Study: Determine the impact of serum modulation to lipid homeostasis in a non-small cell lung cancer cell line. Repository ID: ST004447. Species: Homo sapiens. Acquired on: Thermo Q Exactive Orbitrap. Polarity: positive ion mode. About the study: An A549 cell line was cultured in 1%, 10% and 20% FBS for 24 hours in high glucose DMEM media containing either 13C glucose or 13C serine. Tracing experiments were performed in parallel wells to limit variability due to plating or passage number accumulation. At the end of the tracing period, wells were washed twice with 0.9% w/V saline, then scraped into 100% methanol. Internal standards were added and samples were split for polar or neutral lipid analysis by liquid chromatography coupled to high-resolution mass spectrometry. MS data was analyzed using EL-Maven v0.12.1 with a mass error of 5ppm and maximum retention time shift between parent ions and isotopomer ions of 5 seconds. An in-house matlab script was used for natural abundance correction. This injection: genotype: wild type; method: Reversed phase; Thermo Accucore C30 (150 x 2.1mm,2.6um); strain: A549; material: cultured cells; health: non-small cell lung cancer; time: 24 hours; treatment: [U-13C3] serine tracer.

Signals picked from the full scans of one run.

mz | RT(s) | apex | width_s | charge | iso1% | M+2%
1032.894 | 1514 | 3.6e5 | 23 | 1 | 81 | 37
588.316 | 1514 | 1.2e5 | 31 | - | - | -
578.437 | 1514 | 1.0e5 | 13 | - | - | -
852.249 | 1515 | 8.5e4 | 31 | - | - | -
929.835 | 1516 | 5.2e5 | 7 | - | - | -
933.862 | 1516 | 3.2e5 | 13 | 1 | 31 | -
986.823 | 1516 | 1.0e5 | 27 | - | - | -
591.225 | 1516 | 1.0e5 | 100 | - | - | -
603.534 | 1516 | 2.2e5 | 10 | 1 | 48 | -
638.587 | 1516 | 2.0e5 | 6 | 1 | 43 | -
249.133 | 1517 | 1.6e5 | 854 | - | - | -
763.415 | 1517 | 1.1e5 | 30 | - | - | -
586.336 | 1518 | 1.1e5 | 132 | - | - | -
910.257 | 1518 | 9.3e4 | 164 | - | - | -
605.550 | 1518 | 7.6e5 | 9 | 1 | 40 | -
728.633 | 1518 | 2.3e5 | 7 | 1 | 45 | -
994.877 | 1518 | 1.0e5 | 18 | 1 | 89 | -
902.754 | 1519 | 9.1e4 | 9 | - | - | -
941.732 | 1519 | 8.6e4 | 7 | - | - | -
711.547 | 1520 | 2.5e5 | 7 | - | - | -
848.805 | 1520 | 1.5e5 | 6 | 1 | 76 | -
719.653 | 1520 | 1.1e5 | 3 | - | - | -
925.270 | 1520 | 1.1e5 | 35 | 1 | 75 | -
849.634 | 1520 | 8.8e4 | 22 | - | - | -
226.042 | 1520 | 8.6e4 | 48 | - | - | -
577.518 | 1520 | 5.0e5 | 7 | 1 | 39 | -
718.650 | 1520 | 1.4e5 | 4 | - | - | -
848.516 | 1520 | 1.0e5 | 21 | - | - | -
962.911 | 1520 | 9.0e4 | 5 | - | - | -
1363.201 | 1521 | 2.7e5 | 6 | 1 | 119 | 75
1354.369 | 1521 | 1.0e5 | 13 | - | - | -
450.233 | 1521 | 1.1e5 | 102 | - | - | -
595.164 | 1521 | 9.2e4 | 21 | - | - | -
1058.294 | 1521 | 8.6e4 | 13 | - | - | -
908.855 | 1522 | 1.3e5 | 4 | - | - | -
712.550 | 1522 | 1.2e5 | 8 | - | - | -
936.837 | 1522 | 3.5e5 | 8 | 1 | 62 | -
730.530 | 1522 | 1.4e5 | 23 | - | - | -
861.811 | 1522 | 9.8e4 | 33 | - | - | -
572.307 | 1522 | 8.8e4 | 547 | - | - | -
401.268 | 1523 | 8.5e4 | 55 | - | - | -
836.237 | 1524 | 9.5e4 | 65 | - | - | -
425.310 | 1524 | 9.4e4 | 591 | - | - | -
551.503 | 1524 | 3.0e5 | 8 | - | - | -
860.805 | 1524 | 1.7e5 | 15 | - | - | -
1389.218 | 1524 | 1.3e5 | 6 | 1 | 111 | 69
884.806 | 1524 | 1.2e5 | 5 | 1 | 79 | -
579.534 | 1525 | 6.4e5 | 10 | 1 | 43 | -
873.730 | 1525 | 4.3e5 | 7 | 1 | 56 | -
738.565 | 1525 | 1.1e5 | 7 | - | - | -
549.416 | 1525 | 9.5e4 | 36 | - | - | -
822.790 | 1525 | 1.4e5 | 10 | 1 | 60 | -
552.507 | 1526 | 1.0e5 | 9 | - | - | -
886.821 | 1527 | 2.4e5 | 9 | 1 | 66 | -
737.563 | 1527 | 2.1e5 | 7 | - | - | -
915.778 | 1527 | 1.5e5 | 8 | 1 | 64 | -
744.665 | 1527 | 1.3e5 | 6 | - | - | -
982.879 | 1527 | 5.3e5 | 31 | - | - | -
835.796 | 1528 | 9.2e4 | 8 | - | - | -
1058.910 | 1528 | 1.7e5 | 14 | 1 | 79 | -
834.791 | 1529 | 1.7e5 | 8 | - | - | -
955.851 | 1530 | 9.3e4 | 5 | - | - | -
897.787 | 1532 | 1.0e5 | 6 | - | - | -
945.867 | 1532 | 2.3e5 | 18 | - | - | -
770.681 | 1534 | 1.3e5 | 8 | 1 | 55 | -
1037.850 | 1534 | 1.0e5 | 8 | - | - | -
763.578 | 1535 | 2.3e5 | 7 | 1 | 51 | -
946.870 | 1535 | 9.7e4 | 18 | - | - | -
944.864 | 1535 | 3.2e5 | 19 | - | - | -
866.817 | 1536 | 4.7e5 | 8 | 1 | 55 | 20
692.634 | 1536 | 4.2e5 | 8 | 1 | 53 | 17
961.820 | 1536 | 1.3e5 | 24 | - | - | -
923.804 | 1537 | 1.1e5 | 12 | 1 | 62 | -
697.589 | 1537 | 1.1e5 | 7 | 1 | 62 | -
919.852 | 1538 | 7.3e5 | 11 | 1 | 28 | -
1006.879 | 1538 | 6.3e5 | 15 | 1 | 72 | -
938.853 | 1541 | 1.6e5 | 9 | - | - | -
678.618 | 1541 | 1.6e5 | 8 | 1 | 49 | -
589.554 | 1542 | 1.2e5 | 7 | - | - | -
939.857 | 1543 | 1.1e5 | 11 | - | - | -
1008.894 | 1543 | 4.9e5 | 25 | 1 | 67 | -
867.778 | 1543 | 1.8e5 | 9 | 1 | 61 | -
897.788 | 1543 | 1.5e5 | 9 | 1 | 58 | -
912.838 | 1544 | 4.0e5 | 8 | 1 | 77 | 25
299.079 | 1544 | 9.1e4 | 125 | - | - | -
886.822 | 1545 | 1.1e5 | 8 | 1 | 71 | -
983.882 | 1546 | 3.8e5 | 31 | - | - | -
652.602 | 1547 | 2.6e5 | 7 | 1 | 52 | -
694.688 | 1547 | 9.2e4 | 389 | - | - | -
1277.259 | 1548 | 1.5e5 | 5 | 1 | 106 | 58
640.696 | 1548 | 1.2e5 | 23 | 1 | 54 | -
970.879 | 1548 | 1.2e5 | 26 | 1 | 71 | -
588.316 | 1548 | 1.1e5 | 128 | - | - | -
563.541 | 1548 | 3.9e5 | 9 | 1 | 33 | -
240.232 | 1548 | 9.4e4 | 126 | - | - | -
1270.214 | 1549 | 5.3e5 | 6 | 1 | 97 | 44
841.762 | 1549 | 3.3e5 | 9 | 1 | 55 | 20
1276.174 | 1549 | 1.1e5 | 5 | - | - | -
980.863 | 1550 | 2.3e5 | 9 | 1 | 71 | -
645.558 | 1551 | 6.7e5 | 8 | 1 | 48 | -
1034.910 | 1552 | 4.5e5 | 13 | 1 | 72 | -
1268.126 | 1552 | 1.6e5 | 8 | 1 | 110 | 47
538.527 | 1553 | 1.1e5 | 8 | - | - | -
1294.140 | 1553 | 9.7e4 | 8 | 1 | 100 | -
661.532 | 1553 | 9.1e4 | 6 | - | - | -
1289.186 | 1555 | 5.9e5 | 6 | 1 | 97 | 47
694.651 | 1555 | 1.2e5 | 6 | - | - | -
939.856 | 1555 | 8.8e4 | 6 | - | - | -
537.524 | 1555 | 3.3e5 | 9 | - | - | -
687.547 | 1556 | 1.5e5 | 7 | 1 | 50 | -
1315.202 | 1556 | 3.6e5 | 6 | 1 | 98 | 43
815.746 | 1556 | 2.3e5 | 6 | 1 | 57 | -
1322.245 | 1556 | 1.8e5 | 11 | 1 | 84 | 45
702.688 | 1556 | 9.8e4 | 6 | - | - | -
1348.262 | 1557 | 2.7e5 | 6 | 1 | 119 | 63
1321.160 | 1557 | 8.7e4 | 3 | - | - | -
704.633 | 1558 | 6.8e5 | 6 | 1 | 45 | 13
964.837 | 1558 | 1.5e5 | 17 | - | - | -
720.607 | 1558 | 1.1e5 | 6 | 1 | 55 | -
1046.909 | 1559 | 1.4e5 | 8 | 1 | 85 | -
1381.319 | 1559 | 1.0e5 | 3 | 1 | 86 | -
1341.217 | 1559 | 9.1e4 | 8 | 1 | 112 | -
329.157 | 1559 | 9.1e4 | 57 | - | - | -
963.834 | 1560 | 2.0e5 | 17 | - | - | -
1062.933 | 1560 | 9.9e4 | 10 | - | - | -
698.592 | 1560 | 1.7e5 | 16 | - | - | -
961.891 | 1560 | 1.0e5 | 19 | - | - | -
1374.278 | 1560 | 8.8e4 | 9 | 1 | 130 | -
1296.230 | 1561 | 1.6e5 | 6 | 1 | 91 | 48
614.587 | 1562 | 5.4e5 | 8 | 1 | 37 | -
1211.141 | 1562 | 1.3e5 | 5 | 1 | 96 | -
619.542 | 1562 | 1.3e5 | 6 | 1 | 57 | -
1237.154 | 1562 | 9.2e4 | 8 | - | - | -
937.819 | 1563 | 5.6e5 | 12 | 1 | 66 | -
953.793 | 1563 | 1.6e5 | 10 | 1 | 52 | -
730.648 | 1563 | 3.9e5 | 7 | 1 | 45 | -
1060.926 | 1564 | 3.3e5 | 9 | 1 | 70 | -
250.038 | 1564 | 8.9e4 | 404 | - | - | -
939.825 | 1565 | 1.2e5 | 13 | - | - | -
654.618 | 1566 | 1.1e5 | 8 | - | - | -
723.605 | 1566 | 4.0e5 | 7 | 1 | 63 | 14
739.577 | 1566 | 1.0e5 | 6 | - | - | -
956.865 | 1566 | 8.8e4 | 5 | - | - | -
984.895 | 1567 | 5.7e5 | 22 | 1 | 68 | -
605.550 | 1567 | 1.4e5 | 9 | - | - | -
888.838 | 1567 | 1.1e5 | 7 | 1 | 56 | -
697.589 | 1568 | 2.8e5 | 15 | - | - | -
694.640 | 1568 | 2.7e5 | 15 | - | - | -
986.901 | 1568 | 1.5e5 | 20 | - | - | -
760.584 | 1569 | 4.5e5 | 4 | - | - | -
927.777 | 1570 | 2.3e5 | 9 | 1 | 62 | 29
885.788 | 1574 | 7.5e5 | 8 | 1 | 59 | 19
749.620 | 1574 | 1.9e5 | 13 | - | - | -
901.762 | 1575 | 1.7e5 | 6 | 1 | 63 | -
579.534 | 1575 | 1.6e5 | 8 | 1 | 46 | -
607.566 | 1575 | 1.1e5 | 11 | - | - | -
850.822 | 1575 | 1.3e5 | 10 | 1 | 61 | -
750.624 | 1578 | 1.0e5 | 13 | - | - | -
914.853 | 1578 | 1.2e5 | 9 | 1 | 73 | -
938.854 | 1578 | 1.1e5 | 6 | - | - | -
659.573 | 1580 | 2.0e5 | 7 | 1 | 51 | -
394.197 | 1580 | 8.5e4 | 9 | - | - | -
549.416 | 1580 | 8.5e4 | 32 | - | - | -
824.805 | 1581 | 9.2e4 | 8 | - | - | -
972.895 | 1583 | 3.1e5 | 14 | 1 | 64 | 29
680.634 | 1584 | 2.9e5 | 8 | 1 | 59 | -
1010.910 | 1584 | 2.6e5 | 30 | - | - | -
621.599 | 1584 | 1.6e5 | 652 | - | - | -
677.661 | 1584 | 1.0e5 | 423 | - | - | -
946.879 | 1586 | 5.3e5 | 11 | 1 | 68 | 23
707.652 | 1586 | 1.3e5 | 8 | - | - | -
791.610 | 1586 | 9.2e4 | 6 | - | - | -
775.636 | 1587 | 4.1e5 | 8 | 1 | 55 | -
706.649 | 1588 | 2.3e5 | 8 | - | - | -
1011.914 | 1588 | 1.9e5 | 23 | - | - | -
594.572 | 1588 | 1.1e5 | 458 | - | - | -
551.521 | 1588 | 9.4e4 | 544 | - | - | -
555.536 | 1588 | 9.4e4 | 131 | - | - | -
251.149 | 1589 | 1.0e5 | 131 | - | - | -
998.911 | 1591 | 8.9e4 | 15 | - | - | -
920.864 | 1591 | 3.2e5 | 14 | 1 | 66 | -
628.602 | 1592 | 1.6e5 | 8 | 1 | 45 | -
890.853 | 1595 | 1.9e5 | 8 | 1 | 48 | -
505.496 | 1595 | 8.6e4 | 34 | - | - | -
869.793 | 1599 | 1.6e5 | 8 | 1 | 74 | -
591.571 | 1601 | 9.9e4 | 8 | - | - | -
894.848 | 1601 | 2.3e5 | 12 | 1 | 66 | 22
1008.895 | 1602 | 5.1e5 | 9 | 1 | 66 | -
1062.941 | 1602 | 3.4e5 | 9 | 1 | 75 | -
1333.321 | 1605 | 1.7e5 | 5 | 1 | 106 | 56
680.632 | 1605 | 3.4e5 | 8 | 1 | 49 | -
991.866 | 1605 | 2.0e5 | 10 | 1 | 75 | -
549.416 | 1606 | 9.5e4 | 175 | - | - | -
1331.232 | 1607 | 2.4e5 | 7 | 1 | 93 | 52
843.776 | 1607 | 1.7e5 | 9 | 1 | 70 | -
358.367 | 1607 | 1.1e5 | 867 | - | - | -
565.556 | 1608 | 1.9e5 | 7 | 1 | 34 | -
690.565 | 1608 | 1.2e5 | 10 | - | - | -
243.210 | 1608 | 1.1e5 | 7 | - | - | -
482.153 | 1608 | 1.1e5 | 835 | - | - | -
